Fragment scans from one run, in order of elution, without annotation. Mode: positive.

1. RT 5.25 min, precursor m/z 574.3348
104.1073 [55]
115.0383 [21]
135.0792 [15]
143.0866 [15]
150.9917 [15]
169.0902 [18]
173.0246 [17]
178.0979 [15]
184.0747 [100]
184.1049 [21]
185.0761 [19]
186.0679 [15]
239.0840 [18]
251.0938 [19]
260.1554 [17]
279.1261 [16]
281.0846 [16]
287.0786 [18]
309.0437 [15]
313.1259 [15]
349.9312 [15]
356.1346 [20]
368.1778 [16]
387.0055 [16]
421.2317 [18]
424.2433 [15]
448.2048 [26]
459.0587 [17]
465.2967 [19]
514.2350 [15]
515.2625 [15]
534.7576 [15]
540.3036 [26]
544.3497 [18]
551.8603 [18]
566.3963 [20]

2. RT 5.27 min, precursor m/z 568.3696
104.1085 [13]
115.0786 [14]
120.0784 [13]
132.1019 [14]
137.0568 [12]
169.1017 [13]
191.0988 [14]
217.1563 [12]
223.1416 [15]
249.1481 [11]
275.0674 [13]
279.1122 [11]
293.1319 [13]
293.3568 [13]
294.0765 [16]
321.1739 [11]
325.0373 [11]
325.1450 [11]
331.0903 [11]
337.1695 [12]
351.1750 [13]
360.2053 [15]
365.1893 [13]
368.2381 [13]
386.2260 [11]
401.1558 [14]
402.1286 [13]
413.9553 [12]
414.8628 [12]
422.9153 [13]
428.5120 [14]
433.8553 [12]
436.8284 [13]
442.2424 [100]
442.4994 [12]
443.2419 [19]

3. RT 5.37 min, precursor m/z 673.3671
107.0924 [23]
117.0663 [33]
119.0847 [32]
121.1020 [34]
126.0501 [22]
129.0695 [33]
131.0851 [42]
133.0650 [27]
133.0999 [23]
135.0806 [21]
135.1152 [54]
145.0472 [21]
145.0975 [34]
159.0865 [27]
163.0632 [23]
163.1504 [42]
169.0998 [25]
172.1224 [20]
175.1468 [27]
176.1491 [33]
179.1057 [23]
197.1363 [21]
199.1481 [20]
209.1204 [21]
213.1668 [39]
215.1381 [24]
215.1796 [96]
229.1943 [54]
239.1786 [89]
257.1887 [100]
258.1890 [42]
275.2016 [29]
349.2367 [33]
494.2724 [32]
519.4827 [26]
671.3486 [20]

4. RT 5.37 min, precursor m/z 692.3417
129.0530 [51]
163.0621 [44]
209.9328 [40]
215.1794 [55]
229.1960 [51]
243.0574 [40]
243.1132 [66]
275.1600 [40]
293.1322 [42]
293.2037 [40]
330.1091 [52]
336.1460 [37]
349.2289 [100]
350.2473 [38]
356.6639 [47]
364.1483 [65]
377.1904 [50]
391.2409 [40]
415.2038 [52]
415.8934 [40]
431.1613 [48]
435.2247 [37]
470.0173 [43]
480.0063 [38]
493.2687 [38]
517.3214 [43]
542.0253 [47]
547.5901 [48]
563.8079 [40]
572.5410 [40]
605.0717 [54]
643.2470 [39]
689.1363 [46]
689.4289 [54]
690.2025 [42]
692.3350 [41]

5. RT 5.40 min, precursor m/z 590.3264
121.0968 [12]
125.0955 [14]
137.0615 [16]
173.0199 [12]
175.1485 [13]
184.0728 [100]
205.1618 [16]
249.1858 [14]
259.0806 [14]
269.0211 [13]
297.1045 [13]
312.1154 [14]
313.2556 [14]
321.1346 [14]
323.1527 [15]
331.2668 [38]
331.2922 [12]
333.1603 [12]
349.2731 [14]
360.9308 [12]
375.2907 [13]
377.2248 [14]
377.2673 [16]
390.1980 [12]
395.1314 [14]
405.2943 [36]
406.3074 [17]
417.8312 [16]
421.1736 [16]
423.3410 [12]
436.0218 [12]
463.2331 [13]
467.1840 [21]
496.2784 [14]
517.2303 [13]
565.0744 [15]

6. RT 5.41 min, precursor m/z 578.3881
104.1065 [100]
105.1119 [27]
107.9631 [25]
115.0785 [41]
132.1010 [52]
165.0527 [32]
184.0750 [81]
193.0763 [34]
217.1474 [31]
237.1088 [26]
263.1388 [29]
286.1985 [33]
293.1011 [28]
309.1374 [30]
309.8726 [29]
312.1187 [30]
326.0641 [31]
332.8624 [29]
342.2150 [37]
344.9558 [30]
349.1824 [33]
368.1463 [38]
368.3219 [30]
371.8403 [30]
387.2159 [29]
403.1827 [28]
437.2193 [46]
469.1412 [29]
497.2363 [26]
523.0443 [33]
534.3697 [26]
560.3561 [78]
561.3595 [38]
562.3478 [30]
575.2864 [28]
576.3322 [38]

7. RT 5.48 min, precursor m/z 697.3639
104.1066 [40]
123.0452 [29]
135.1161 [28]
166.1055 [35]
169.0864 [27]
180.0819 [29]
188.0984 [28]
195.0979 [38]
207.0564 [33]
241.0882 [38]
242.1957 [30]
251.1504 [43]
259.0714 [43]
276.1250 [31]
307.1049 [30]
365.1784 [29]
389.2126 [33]
438.7737 [32]
453.2184 [37]
459.2504 [30]
511.1884 [29]
533.2626 [34]
534.5732 [40]
537.1992 [33]
540.8771 [39]
554.0501 [29]
567.2062 [31]
569.2841 [28]
595.4034 [32]
601.0059 [41]
619.2330 [27]
628.3388 [40]
632.8016 [33]
659.3319 [32]
676.3705 [28]
695.3250 [100]

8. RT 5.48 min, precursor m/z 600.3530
104.1052 [19]
125.0014 [17]
149.1023 [8]
177.0953 [11]
184.0729 [100]
186.0799 [8]
197.0765 [14]
202.0809 [8]
218.9817 [10]
223.1241 [10]
232.9265 [11]
240.1251 [9]
258.1001 [8]
258.1209 [11]
259.1162 [9]
273.0515 [9]
294.1076 [9]
308.0123 [9]
313.1292 [10]
374.1703 [11]
385.2728 [8]
397.1641 [9]
410.4044 [8]
430.9384 [10]
453.3540 [9]
474.2288 [9]
475.2208 [12]
480.3030 [10]
521.2308 [10]
540.2756 [10]
541.1965 [8]
542.2850 [8]
548.3219 [11]
567.3104 [10]
597.2891 [10]
597.3815 [8]

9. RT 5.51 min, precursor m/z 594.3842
104.1060 [23]
132.1020 [100]
133.1022 [20]
176.0912 [18]
177.0845 [33]
180.9267 [17]
181.1222 [19]
185.0761 [21]
186.0757 [19]
193.1263 [16]
195.1422 [18]
209.0732 [21]
232.1797 [17]
234.1329 [29]
251.1376 [20]
283.1868 [20]
293.1464 [17]
293.2141 [21]
306.1550 [45]
307.9282 [25]
323.1423 [18]
337.1573 [20]
346.1888 [33]
365.1211 [16]
386.2191 [26]
387.2242 [73]
405.2277 [24]
406.3060 [24]
407.2076 [19]
411.4086 [26]
426.2372 [17]
428.2320 [24]
435.0046 [17]
468.2531 [42]
509.3224 [17]
560.3658 [20]

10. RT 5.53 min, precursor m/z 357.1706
97.0269 [14]
119.0844 [21]
127.0397 [13]
136.0082 [13]
137.0197 [15]
144.0904 [14]
147.0314 [15]
152.0007 [13]
155.1071 [13]
156.0338 [45]
158.9987 [20]
161.1364 [22]
162.0294 [15]
164.0343 [14]
171.0067 [17]
176.0427 [13]
184.0345 [14]
195.1032 [28]
203.0153 [20]
204.1077 [13]
209.0226 [15]
210.0424 [15]
213.0556 [16]
215.0246 [13]
219.0199 [18]
219.0480 [20]
225.0395 [15]
227.0230 [15]
228.0607 [35]
231.0137 [13]
242.0903 [14]
267.1262 [31]
276.1286 [100]
293.0548 [48]
311.0681 [33]
315.1628 [15]

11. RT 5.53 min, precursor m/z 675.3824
108.0894 [13]
119.0875 [13]
121.1003 [13]
123.1158 [15]
127.0374 [15]
131.0866 [13]
133.0991 [13]
135.1148 [23]
143.0816 [12]
145.0487 [23]
147.1161 [15]
152.1112 [12]
159.1164 [26]
161.1346 [26]
163.0633 [31]
173.1313 [14]
175.1469 [24]
179.1403 [13]
187.1578 [12]
203.1544 [24]
213.1660 [21]
217.1565 [15]
231.1741 [13]
241.1954 [45]
242.2022 [42]
252.1257 [12]
255.1335 [15]
259.2038 [100]
260.2094 [22]
269.1720 [12]
326.1149 [13]
351.2539 [44]
440.8017 [13]
479.2238 [15]
499.3116 [13]
521.2487 [13]

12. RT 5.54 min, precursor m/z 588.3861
104.1086 [11]
137.0942 [9]
158.0891 [7]
169.0837 [7]
173.0228 [29]
175.1475 [15]
184.0737 [100]
185.0774 [13]
185.1323 [8]
186.0149 [11]
242.0438 [8]
251.1345 [8]
253.0651 [8]
253.1886 [7]
260.0531 [12]
281.2177 [7]
285.0083 [8]
289.2195 [16]
303.1985 [8]
331.2638 [38]
332.2591 [7]
343.2581 [7]
349.1122 [8]
349.2701 [13]
387.2921 [16]
391.2370 [8]
395.8799 [8]
405.2986 [51]
406.3048 [18]
418.2934 [17]
423.3106 [11]
445.0403 [9]
445.2671 [8]
485.2742 [23]
503.2804 [25]
516.9683 [8]

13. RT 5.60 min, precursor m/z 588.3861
104.1168 [18]
115.1105 [14]
131.0887 [20]
145.0976 [19]
153.1263 [17]
175.1497 [15]
184.0726 [100]
185.0751 [16]
189.0928 [16]
191.1454 [15]
209.1287 [14]
215.1898 [19]
243.0724 [14]
245.1339 [23]
251.0962 [13]
259.1092 [20]
274.1273 [15]
320.2434 [14]
324.1909 [14]
329.2413 [15]
331.2738 [17]
340.1159 [16]
355.2515 [14]
387.2944 [23]
387.3294 [17]
388.3013 [16]
404.2782 [16]
405.2910 [38]
412.4946 [17]
427.2068 [16]
430.9168 [19]
431.2184 [16]
436.6866 [17]
463.9698 [15]
505.0191 [21]
535.3268 [14]

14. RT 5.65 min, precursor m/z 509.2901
102.0618 [57]
104.1067 [71]
104.1229 [92]
132.1005 [69]
135.0747 [65]
139.1132 [73]
150.1322 [85]
171.0408 [65]
203.1122 [73]
205.0854 [76]
220.9477 [75]
221.1193 [65]
238.1526 [75]
252.1198 [61]
253.0497 [75]
263.1461 [76]
269.1100 [93]
276.8963 [65]
289.0107 [75]
321.2068 [64]
333.1285 [72]
371.1778 [67]
377.1755 [59]
381.1709 [89]
392.2184 [100]
393.2280 [59]
395.2314 [67]
405.8056 [57]
419.1962 [60]
428.0601 [61]
429.2591 [68]
436.9002 [57]
451.2467 [57]
463.2814 [75]
477.2423 [71]
489.3303 [60]

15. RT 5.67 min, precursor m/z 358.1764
97.0267 [11]
110.9786 [11]
121.0994 [16]
131.0004 [11]
144.9889 [11]
147.0310 [28]
149.0272 [12]
155.0538 [12]
156.0368 [49]
156.9803 [12]
158.9946 [32]
179.0715 [12]
182.0355 [28]
191.0388 [13]
193.0134 [14]
196.1121 [27]
201.0004 [12]
203.1861 [12]
217.9231 [11]
219.0140 [13]
219.0527 [10]
223.1393 [11]
225.0848 [13]
228.0606 [62]
237.0628 [18]
243.1106 [14]
261.0363 [12]
263.1978 [10]
274.8372 [11]
277.1379 [100]
292.1455 [11]
293.0544 [33]
297.0815 [10]
311.0673 [19]
317.1845 [12]
335.1993 [22]

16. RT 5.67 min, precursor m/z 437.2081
133.1021 [66]
135.0886 [82]
147.0441 [78]
149.1326 [100]
151.1092 [62]
179.0901 [62]
183.0238 [59]
216.1493 [62]
223.0947 [95]
240.0977 [78]
240.9116 [80]
245.0726 [61]
265.1516 [62]
265.1872 [66]
277.1847 [66]
280.2580 [73]
287.1396 [78]
289.0752 [96]
301.1325 [72]
309.1214 [59]
312.2534 [63]
317.0580 [61]
324.1133 [66]
328.3692 [85]
349.2469 [95]
351.8365 [80]
355.9509 [70]
359.2589 [73]
365.1942 [72]
372.8439 [82]
376.2139 [62]
381.1283 [78]
398.1489 [66]
406.1707 [65]
435.2672 [87]
435.3105 [63]

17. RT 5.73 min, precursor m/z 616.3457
95.0839 [12]
106.0516 [13]
109.1017 [13]
119.0883 [11]
133.1020 [14]
161.1341 [12]
165.1273 [12]
173.1335 [12]
175.1470 [12]
179.1387 [19]
184.0701 [40]
185.0739 [18]
186.0164 [12]
191.1598 [12]
203.1420 [12]
205.1560 [14]
210.0110 [11]
221.1164 [11]
233.0878 [11]
238.1895 [12]
255.1531 [12]
260.0487 [22]
293.0646 [12]
311.9862 [13]
357.2776 [22]
358.2803 [12]
375.2873 [37]
376.3073 [11]
387.2916 [12]
401.1566 [12]
413.2974 [14]
431.3173 [100]
432.3213 [52]
449.3465 [12]
450.3299 [12]
533.2734 [19]

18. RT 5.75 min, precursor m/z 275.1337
91.0559 [12]
97.0318 [21]
98.0132 [14]
98.9745 [16]
99.9857 [14]
100.9889 [12]
101.0049 [15]
105.0694 [12]
115.0447 [12]
115.9580 [12]
117.0670 [26]
119.0841 [24]
128.0265 [15]
131.0002 [100]
133.0560 [14]
134.0058 [16]
141.0702 [18]
146.9908 [15]
147.0285 [26]
149.0112 [25]
156.0361 [37]
158.9955 [20]
159.1168 [19]
161.0153 [13]
162.9911 [13]
165.0410 [14]
184.0636 [12]
187.1553 [12]
191.0258 [25]
194.9770 [13]
200.9312 [15]
217.0373 [23]
219.0140 [21]
233.0421 [12]
233.1362 [14]
235.1294 [14]

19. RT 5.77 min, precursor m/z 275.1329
98.9726 [10]
105.0698 [11]
112.9900 [21]
117.0698 [9]
118.0309 [11]
119.0834 [12]
120.0314 [7]
120.0909 [7]
124.9934 [8]
127.0385 [8]
129.0237 [7]
131.0012 [100]
133.0602 [10]
133.1002 [15]
140.9849 [12]
142.9981 [11]
144.9758 [10]
147.0312 [8]
149.0119 [32]
149.0607 [9]
155.0040 [10]
156.0370 [37]
158.9969 [8]
159.1168 [7]
161.1334 [7]
170.9548 [10]
173.0120 [7]
175.0276 [10]
177.0064 [12]
182.9967 [8]
185.0889 [10]
191.0211 [17]
203.0253 [16]
217.0385 [22]
221.0346 [10]
234.9477 [8]

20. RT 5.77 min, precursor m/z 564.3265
107.0842 [27]
117.0685 [11]
125.0913 [15]
146.9810 [100]
164.9967 [12]
175.1461 [15]
184.0724 [12]
186.1438 [11]
200.9989 [12]
201.1682 [12]
204.0479 [28]
216.1657 [13]
217.0247 [12]
223.9870 [12]
227.1074 [11]
263.1620 [14]
267.1024 [12]
293.0676 [11]
293.1426 [15]
305.1862 [12]
307.1584 [13]
329.1110 [14]
334.1205 [14]
355.9880 [12]
359.2595 [33]
361.1659 [11]
378.9939 [14]
379.2109 [15]
381.2456 [28]
407.2190 [11]
412.0349 [14]
462.1850 [13]
462.2492 [14]
505.2321 [49]
506.2419 [15]
507.2932 [11]

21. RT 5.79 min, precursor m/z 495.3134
91.0523 [12]
93.0679 [7]
95.0864 [7]
97.0281 [20]
101.0233 [11]
105.0682 [14]
107.0839 [10]
109.0624 [9]
109.1038 [7]
115.0398 [19]
117.0687 [15]
119.0844 [27]
121.1002 [23]
127.0386 [15]
129.0687 [11]
131.0894 [11]
133.0996 [18]
135.1156 [11]
137.0977 [8]
143.0829 [11]
145.0476 [15]
145.0991 [11]
146.1037 [7]
147.1161 [12]
149.1342 [8]
159.1178 [13]
161.1316 [22]
163.1122 [10]
171.1169 [18]
175.1110 [8]
175.1484 [11]
184.0739 [100]
185.0745 [9]
185.1317 [10]
241.1968 [14]
333.2428 [28]

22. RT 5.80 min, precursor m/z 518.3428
92.0577 [12]
98.9851 [14]
107.0844 [11]
119.0668 [10]
123.1205 [15]
133.0998 [11]
135.0770 [10]
136.0526 [16]
136.1199 [15]
161.1317 [11]
171.1190 [12]
177.1247 [13]
184.0739 [100]
185.0765 [11]
187.1800 [12]
237.1158 [12]
259.2096 [11]
260.1267 [11]
260.2166 [11]
261.2128 [11]
263.2043 [12]
265.2553 [12]
268.0957 [12]
279.2394 [11]
280.2313 [10]
295.0953 [15]
301.1740 [12]
307.0705 [15]
309.1664 [12]
374.8179 [11]
375.2457 [11]
401.8665 [11]
417.2754 [14]
457.2392 [11]
515.2739 [13]
516.3181 [13]

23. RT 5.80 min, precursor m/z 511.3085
91.0522 [26]
95.0845 [35]
105.0693 [50]
107.0850 [43]
117.0687 [32]
119.0870 [47]
121.0994 [40]
133.1013 [67]
135.1163 [41]
139.1082 [26]
143.0859 [28]
145.1004 [23]
146.0996 [24]
147.1163 [88]
149.0948 [36]
157.0994 [34]
159.1182 [39]
161.1318 [62]
162.1373 [22]
163.1115 [33]
171.1163 [43]
173.1324 [53]
175.1103 [29]
175.1497 [61]
177.1264 [25]
185.1316 [51]
199.1466 [44]
213.1640 [24]
215.1825 [23]
241.1945 [86]
242.2002 [30]
259.2063 [100]
260.2058 [25]
277.2157 [53]
333.2370 [25]
351.2556 [43]

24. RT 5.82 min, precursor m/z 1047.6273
104.1028 [11]
107.9615 [29]
159.1147 [16]
216.0939 [11]
292.1220 [13]
331.2827 [11]
363.2386 [9]
379.1731 [12]
383.1712 [9]
441.2671 [11]
451.2094 [11]
493.2747 [11]
533.0297 [12]
533.2606 [22]
533.3076 [10]
533.8525 [11]
534.2706 [29]
534.3048 [14]
535.2910 [100]
536.2945 [51]
537.1406 [8]
537.3067 [13]
539.2275 [10]
543.7009 [12]
560.3370 [14]
644.2842 [10]
710.0248 [14]
734.1211 [9]
824.1764 [9]
836.3966 [9]
874.0910 [11]
890.0318 [13]
935.1853 [12]
942.5822 [14]
963.2917 [8]
1024.8391 [12]

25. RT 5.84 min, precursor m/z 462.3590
104.1061 [100]
105.1077 [13]
109.0996 [11]
123.0431 [13]
123.0828 [12]
127.0417 [12]
129.0532 [11]
132.1024 [22]
133.1066 [18]
135.0770 [10]
166.1031 [10]
208.0946 [11]
226.8977 [11]
227.0626 [12]
232.1256 [11]
233.1546 [12]
236.1452 [10]
244.1169 [11]
247.0986 [10]
247.1298 [11]
252.0471 [10]
253.1415 [12]
256.2413 [13]
282.9027 [13]
297.1225 [11]
297.8983 [16]
301.1289 [11]
305.1691 [11]
317.1323 [13]
330.9418 [11]
348.1764 [12]
358.0715 [11]
367.8839 [11]
388.8675 [12]
399.2773 [11]
421.1951 [19]

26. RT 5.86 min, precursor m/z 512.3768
104.1047 [100]
105.1096 [11]
120.0852 [11]
121.1015 [10]
131.0891 [11]
132.1010 [32]
133.1003 [13]
135.0815 [19]
149.0927 [12]
153.0972 [11]
157.0176 [13]
159.1138 [11]
161.1334 [34]
163.1412 [11]
165.1304 [12]
171.1240 [14]
172.1226 [11]
175.1518 [10]
176.1142 [11]
179.1459 [10]
201.0074 [11]
220.0758 [11]
221.1488 [10]
233.1180 [11]
236.0900 [11]
241.1979 [29]
242.1964 [13]
249.1172 [11]
255.1211 [11]
259.2065 [15]
261.0807 [12]
261.9077 [11]
383.1665 [11]
432.0424 [11]
440.4638 [13]
487.1490 [11]

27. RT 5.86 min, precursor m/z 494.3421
103.0372 [8]
104.1053 [37]
109.0684 [9]
117.0901 [11]
125.0013 [16]
130.0612 [8]
135.1162 [10]
149.0562 [9]
149.0951 [9]
150.0224 [8]
150.1345 [10]
159.1143 [8]
161.0582 [8]
161.1301 [10]
171.1126 [8]
174.1022 [8]
181.0153 [13]
184.0732 [100]
185.0733 [16]
241.1934 [8]
249.1392 [8]
299.1291 [10]
311.2564 [9]
315.1647 [9]
320.1980 [12]
333.2537 [10]
340.8183 [8]
341.1858 [9]
343.2843 [10]
374.2898 [9]
377.3082 [8]
394.1360 [8]
399.1896 [11]
399.2572 [11]
433.3838 [10]
481.5297 [10]

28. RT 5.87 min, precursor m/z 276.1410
70.0916 [18]
91.0540 [20]
99.9868 [32]
103.0514 [16]
107.0862 [37]
109.0185 [38]
119.0819 [17]
124.0518 [20]
128.0197 [23]
131.0021 [100]
132.0112 [17]
143.0013 [17]
145.0046 [17]
147.0298 [45]
148.0496 [21]
149.0129 [69]
149.0805 [17]
153.0085 [18]
156.0360 [57]
158.9612 [23]
158.9863 [21]
163.1487 [17]
165.0428 [22]
181.1572 [17]
184.0752 [16]
191.0215 [19]
203.0639 [19]
204.9742 [18]
205.1138 [18]
207.0669 [18]
209.0362 [17]
210.0599 [17]
213.0268 [19]
228.0021 [20]
247.0797 [17]
267.9228 [25]

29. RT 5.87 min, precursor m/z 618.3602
106.0497 [17]
141.0891 [20]
143.1056 [15]
147.1187 [15]
157.1049 [19]
159.0215 [17]
173.0193 [24]
175.1578 [16]
182.1497 [16]
185.1298 [27]
195.0091 [15]
254.1112 [22]
265.1513 [17]
267.9944 [18]
272.1250 [16]
276.1384 [20]
277.0453 [17]
277.0751 [16]
323.1177 [15]
353.1588 [15]
359.2923 [28]
377.3027 [37]
379.6762 [16]
403.3156 [18]
406.3360 [18]
415.3152 [27]
426.1556 [17]
431.3275 [17]
433.3351 [100]
434.3363 [35]
446.3198 [20]
447.3263 [23]
471.7755 [16]
535.2926 [25]
536.2842 [26]
559.3188 [16]

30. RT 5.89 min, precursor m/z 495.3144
104.1066 [11]
105.0694 [13]
107.0823 [12]
109.1017 [10]
120.0788 [9]
121.0994 [13]
127.0411 [12]
133.0953 [13]
148.0957 [13]
153.0883 [14]
158.9965 [11]
161.0685 [15]
161.1282 [12]
165.0097 [11]
183.0992 [10]
183.8378 [13]
184.0724 [100]
185.0785 [11]
195.0314 [11]
232.2075 [11]
239.0626 [11]
246.0143 [11]
247.1518 [10]
269.2014 [12]
309.1314 [12]
311.2571 [11]
312.2534 [10]
313.9084 [11]
323.0034 [10]
374.2747 [10]
419.2411 [11]
423.1908 [12]
432.2786 [13]
432.3779 [12]
439.1787 [11]
493.2029 [10]

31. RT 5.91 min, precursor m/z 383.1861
93.0687 [16]
131.0028 [11]
137.0545 [9]
144.1074 [9]
147.0317 [31]
149.0124 [9]
156.0349 [35]
158.0118 [9]
158.9946 [15]
166.1596 [8]
170.9935 [18]
187.0139 [8]
191.0401 [16]
197.0801 [10]
198.0447 [9]
203.1038 [9]
209.0501 [9]
210.0457 [10]
219.0211 [8]
219.0482 [18]
221.1199 [27]
222.9788 [8]
223.1096 [8]
228.0577 [30]
228.1826 [8]
229.0493 [9]
237.0617 [15]
293.0503 [21]
293.0793 [8]
294.0591 [9]
301.1532 [8]
302.1443 [100]
303.1389 [15]
311.0746 [11]
367.1947 [17]
368.1953 [14]

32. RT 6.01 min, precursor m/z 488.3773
53.0623 [31]
104.1064 [100]
107.9653 [33]
121.0969 [30]
132.1021 [97]
133.1086 [35]
136.0081 [43]
146.0511 [35]
166.0771 [38]
175.0538 [41]
184.0693 [31]
186.0784 [37]
202.9955 [38]
227.0591 [32]
231.0681 [43]
235.0572 [31]
252.0371 [37]
252.1490 [35]
262.0329 [38]
263.0939 [44]
264.0535 [44]
273.8970 [49]
296.1758 [33]
305.9373 [35]
311.2547 [44]
324.0945 [32]
333.2803 [31]
373.2388 [32]
385.2451 [32]
403.1990 [31]
404.3227 [31]
428.1333 [33]
429.2623 [42]
458.3802 [39]
470.3666 [40]
473.2247 [35]

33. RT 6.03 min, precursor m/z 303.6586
91.0540 [21]
104.1077 [19]
112.9907 [31]
113.0997 [16]
117.0750 [14]
124.9984 [63]
130.0248 [23]
137.1293 [14]
139.0259 [15]
150.0297 [16]
153.0233 [14]
158.0395 [16]
162.9447 [30]
165.0275 [16]
181.0260 [27]
184.0729 [81]
185.0736 [15]
185.8914 [15]
192.0798 [16]
197.0515 [15]
208.0041 [20]
209.0515 [15]
212.2340 [33]
219.0723 [33]
228.9767 [17]
235.0942 [15]
236.9859 [27]
237.0802 [19]
240.0990 [100]
241.2088 [15]
248.1162 [18]
264.0603 [15]
265.1027 [17]
267.1308 [16]
289.1038 [14]
301.1529 [15]

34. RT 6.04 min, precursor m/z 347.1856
107.0533 [69]
123.0761 [69]
130.0543 [64]
131.0002 [65]
137.1293 [64]
139.0118 [72]
147.0318 [100]
147.1217 [86]
149.0659 [80]
156.0381 [61]
158.9988 [64]
159.1168 [71]
163.1461 [78]
171.1162 [82]
172.1199 [65]
193.0823 [61]
195.0674 [62]
200.9792 [84]
201.0017 [75]
221.1487 [65]
225.9243 [76]
226.9575 [69]
228.0531 [62]
229.1544 [60]
229.1936 [60]
231.0079 [67]
261.0300 [81]
261.2157 [64]
274.1181 [71]
287.1123 [70]
305.1759 [78]
311.0853 [80]
320.8999 [70]
329.2566 [62]
332.2737 [69]
339.1156 [72]

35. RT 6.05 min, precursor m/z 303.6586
95.0798 [18]
104.1052 [32]
105.0672 [16]
107.9673 [16]
109.1015 [29]
113.1335 [20]
121.0627 [24]
124.9990 [49]
129.0733 [15]
137.1035 [17]
143.0863 [18]
146.9785 [16]
147.0292 [17]
149.0123 [14]
158.0365 [19]
162.9472 [43]
175.0643 [22]
184.0750 [27]
185.0736 [27]
189.0378 [17]
203.1430 [18]
204.0631 [16]
211.2059 [22]
212.2360 [100]
213.2431 [32]
229.2105 [16]
230.9078 [19]
237.0937 [19]
238.0139 [15]
239.8905 [23]
240.0246 [17]
240.0954 [25]
241.1034 [17]
257.0634 [23]
263.1811 [17]
299.0013 [20]

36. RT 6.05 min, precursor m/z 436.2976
95.0740 [4]
97.1009 [5]
100.0748 [5]
106.0015 [5]
109.1027 [10]
110.0985 [5]
123.0782 [7]
123.1025 [4]
124.9932 [5]
129.0733 [5]
136.0144 [5]
136.1080 [5]
141.0275 [5]
180.1913 [5]
193.0820 [4]
203.0409 [5]
203.1062 [5]
205.1163 [5]
238.2463 [4]
264.2697 [100]
265.2711 [26]
266.2961 [5]
282.2799 [52]
282.9088 [5]
283.2806 [13]
284.2762 [5]
291.0675 [5]
294.0391 [5]
361.2979 [4]
362.2451 [13]
363.2408 [6]
409.4893 [5]
415.1549 [5]
418.2712 [5]
418.3413 [5]
434.3116 [4]

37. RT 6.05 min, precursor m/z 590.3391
104.1075 [25]
105.1080 [12]
139.0046 [15]
144.0617 [16]
146.9818 [19]
167.1406 [13]
175.1460 [20]
177.0845 [12]
184.0732 [100]
185.0718 [17]
226.1604 [13]
229.1119 [14]
242.0437 [19]
258.0983 [12]
260.0520 [15]
277.1508 [18]
278.1789 [13]
290.2271 [13]
331.2590 [14]
369.8976 [15]
385.2744 [18]
387.2751 [16]
405.3000 [25]
406.3098 [21]
407.2606 [21]
413.1380 [13]
422.4205 [14]
435.0460 [16]
498.2935 [12]
507.0432 [18]
529.2943 [14]
531.2465 [78]
532.2512 [18]
571.2891 [13]
584.9454 [14]
588.4354 [12]

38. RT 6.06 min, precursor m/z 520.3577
61.9044 [10]
91.0558 [8]
101.0228 [12]
104.1052 [31]
109.0599 [8]
123.0760 [8]
131.0847 [14]
133.0982 [10]
134.1081 [13]
135.1160 [10]
139.0351 [10]
147.1213 [8]
150.1221 [9]
156.0338 [11]
159.1175 [15]
163.1433 [8]
173.1328 [8]
177.1322 [9]
184.0732 [100]
218.0842 [8]
228.9734 [10]
249.1954 [9]
252.1193 [8]
256.9102 [9]
263.1326 [9]
273.1433 [8]
298.0832 [11]
303.1797 [8]
309.1692 [8]
325.1631 [9]
332.0463 [9]
337.1646 [10]
339.1371 [9]
384.8546 [9]
385.0576 [8]
517.3618 [9]

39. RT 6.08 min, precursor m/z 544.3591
104.1058 [23]
107.9674 [4]
121.0619 [5]
127.0374 [5]
132.0889 [4]
150.1002 [5]
166.0657 [4]
184.0735 [100]
184.1155 [4]
185.0790 [14]
189.0384 [4]
189.1123 [4]
211.0936 [3]
221.0390 [4]
231.9039 [4]
243.1039 [4]
258.1050 [7]
288.1245 [4]
289.1370 [8]
335.1979 [3]
359.2620 [4]
360.0999 [4]
361.2739 [3]
367.1890 [4]
380.3198 [5]
385.2648 [3]
395.4782 [5]
414.2797 [4]
415.2200 [4]
415.2768 [3]
443.7817 [4]
451.4955 [8]
505.2391 [3]
511.0756 [4]
526.3272 [4]
527.3378 [3]

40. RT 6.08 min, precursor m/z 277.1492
82.9947 [21]
97.0257 [30]
98.9750 [17]
99.9814 [18]
112.9963 [21]
118.0265 [19]
119.0275 [20]
123.0186 [23]
127.0307 [22]
131.0013 [100]
136.9428 [20]
139.0445 [25]
144.0546 [23]
145.0547 [26]
147.0298 [19]
149.0115 [37]
149.1338 [21]
154.9767 [17]
156.0375 [95]
158.9937 [18]
167.0224 [26]
169.9336 [18]
173.0108 [19]
185.9048 [17]
187.0326 [19]
191.0219 [34]
193.9653 [20]
203.0219 [39]
211.9590 [18]
212.9486 [25]
216.0026 [19]
217.0324 [18]
230.9774 [18]
233.0332 [20]
236.1999 [17]
253.1031 [18]

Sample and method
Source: Acropora yongei
Acquired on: maXis
Sample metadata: material: coral tissue extract; method: C18 UPLC, positive ESI, maXis Q-TOF; extract: 70% methanol
Study: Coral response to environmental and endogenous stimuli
